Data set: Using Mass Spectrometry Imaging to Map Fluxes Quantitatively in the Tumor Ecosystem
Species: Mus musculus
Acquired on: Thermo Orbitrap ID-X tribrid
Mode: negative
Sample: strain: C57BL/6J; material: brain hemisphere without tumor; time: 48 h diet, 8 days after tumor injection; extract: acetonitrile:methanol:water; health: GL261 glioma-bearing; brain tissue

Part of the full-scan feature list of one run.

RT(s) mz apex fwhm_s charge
287 238.008 1.7e3 12 -
289 336.898 1.1e4 55 1
289 173.009 1.1e4 17 -
289 190.051 6.5e3 8 -
289 455.098 6.4e3 12 1
289 78.967 5.9e3 12 -
289 75.009 5.8e3 8 -
289 281.249 3.3e3 92 -
289 115.040 2.8e3 35 -
289 462.943 2.7e3 8 -
289 236.929 2.0e3 15 -
289 290.088 1.9e3 12 -
289 144.045 1.7e3 13 -
289 256.086 1.5e3 63 -
289 473.846 1.5e3 38 -
291 185.012 1.0e4 19 -
291 194.940 1.0e4 32 -
291 174.017 8.0e3 13 -
291 310.902 7.6e3 36 -
291 157.123 7.2e3 12 -
291 94.983 6.4e3 21 -
291 151.061 6.2e3 8 -
291 414.876 5.2e3 40 -
291 105.936 5.2e3 19 -
291 474.843 5.1e3 44 1
291 98.025 5.0e3 125 -
291 176.929 4.4e3 13 -
291 233.078 4.0e3 10 -
291 130.023 3.9e3 15 -
291 403.028 3.8e3 10 -
291 148.040 3.6e3 38 -
291 258.921 3.6e3 54 -
291 396.865 3.4e3 36 1
291 313.931 3.2e3 29 -
291 390.981 3.1e3 44 -
291 149.045 3.1e3 8 -
291 384.967 3.0e3 10 -
291 74.025 3.0e3 17 -
291 227.045 2.7e3 10 -
291 91.040 2.7e3 51 -
291 79.957 2.4e3 29 -
291 171.103 2.2e3 70 -
291 93.973 2.0e3 35 -
291 219.015 1.9e3 27 -
291 358.880 1.8e3 29 -
291 76.972 1.8e3 27 -
291 146.082 1.7e3 10 -
291 94.001 1.7e3 48 -
291 232.983 1.6e3 8 -
291 116.959 1.6e3 45 -
292 161.057 3.7e3 10 -
292 364.985 3.3e3 48 -
292 234.932 1.9e3 36 -
292 273.883 1.7e3 33 -
292 332.884 1.6e3 29 -
292 188.986 1.5e3 42 -
294 175.025 7.6e3 12 -
294 71.014 6.3e3 12 -
294 156.944 4.9e3 53 -
294 149.045 4.9e3 15 -
294 359.048 3.0e3 12 -
294 230.017 1.9e3 10 -
294 124.015 1.8e3 8 -
296 139.984 7.0e3 6 -
296 114.936 6.2e3 17 -
296 168.024 4.9e3 10 -
296 173.082 2.4e3 23 -
296 239.140 2.3e3 70 -
296 134.973 2.1e3 33 -
296 340.986 1.7e3 10 -
296 196.074 1.7e3 19 -
296 377.058 1.6e3 10 -
298 254.012 1.1e4 13 -
298 176.929 4.6e3 10 -
298 174.955 4.0e3 55 -
298 333.012 3.8e3 12 -
298 144.975 2.5e3 15 -
298 442.962 2.2e3 29 -
298 214.057 1.8e3 10 -
298 166.957 1.7e3 55 -
298 366.035 1.6e3 21 -
298 110.025 1.4e3 72 -
300 235.954 2.1e4 44 -
300 232.925 2.0e4 48 -
300 75.962 1.6e4 43 -
300 267.073 1.4e4 8 -
300 134.047 1.4e4 6 -
300 155.947 8.8e3 17 -
300 292.892 7.2e3 46 -
300 173.957 7.0e3 31 -
300 100.986 5.4e3 17 -
300 145.050 4.6e3 13 -
300 233.924 2.8e3 38 -
300 370.869 2.6e3 10 -
300 141.980 2.6e3 15 -
300 236.953 2.5e3 32 -
300 293.891 2.2e3 31 -
300 234.923 2.0e3 21 -
300 202.083 2.0e3 10 -
300 237.950 1.7e3 19 -
